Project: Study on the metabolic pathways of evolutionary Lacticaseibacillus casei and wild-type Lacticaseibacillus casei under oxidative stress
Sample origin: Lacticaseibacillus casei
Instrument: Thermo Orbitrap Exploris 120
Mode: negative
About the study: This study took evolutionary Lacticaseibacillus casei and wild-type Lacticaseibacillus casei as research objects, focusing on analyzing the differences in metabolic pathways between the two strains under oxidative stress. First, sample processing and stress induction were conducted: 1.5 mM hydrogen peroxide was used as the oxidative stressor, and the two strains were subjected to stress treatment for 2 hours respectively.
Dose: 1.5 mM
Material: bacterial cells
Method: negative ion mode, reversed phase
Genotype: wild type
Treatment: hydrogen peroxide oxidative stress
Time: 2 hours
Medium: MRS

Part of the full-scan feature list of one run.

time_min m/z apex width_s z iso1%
1.07 288.1203 1.0e6 2 - -
1.07 960.3544 8.1e5 2 1 59
1.07 556.2375 6.6e5 10 - -
1.07 387.1145 6.6e5 5 - -
1.07 404.1146 5.7e5 2 - -
1.07 415.2308 5.6e5 2 - -
1.07 513.2317 4.6e5 2 - -
1.07 788.2693 4.4e5 4 - -
1.08 89.0208 1.6e6 7 - -
1.08 487.2160 9.4e5 2 - -
1.08 916.3295 7.8e5 4 1 33
1.08 667.0921 7.7e5 2 - -
1.08 414.1631 7.2e5 4 - -
1.08 239.0676 6.9e5 2 - -
1.08 387.2249 5.9e5 1 - -
1.08 474.1842 5.1e5 3 - -
1.08 302.1000 4.8e5 6 - -
1.08 343.2100 4.6e5 2 - -
1.08 734.2860 4.4e5 2 - -
1.08 442.1582 4.2e5 7 - -
1.08 355.0439 1.0e6 3 - -
1.08 545.2216 4.9e5 3 - -
1.08 190.9285 4.6e5 6 - -
1.09 316.1515 1.9e6 2 - -
1.09 644.2536 1.2e6 2 1 32
1.09 346.1619 1.1e6 2 1 15
1.09 287.1362 9.7e5 2 - -
1.09 318.1672 7.5e5 2 - -
1.09 376.1360 6.2e5 2 - -
1.09 538.1795 5.9e5 2 - -
1.09 315.2041 5.5e5 2 - -
1.09 201.0882 4.5e5 2 - -
1.09 89.0279 1.5e6 5 - -
1.09 554.0781 1.4e6 2 - -
1.09 426.2469 1.1e6 2 - -
1.09 349.1615 4.8e5 2 - -
1.09 259.0829 4.6e5 3 - -
1.09 258.1824 1.6e6 1 - -
1.09 357.1413 1.2e6 3 - -
1.09 386.1680 9.4e5 1 - -
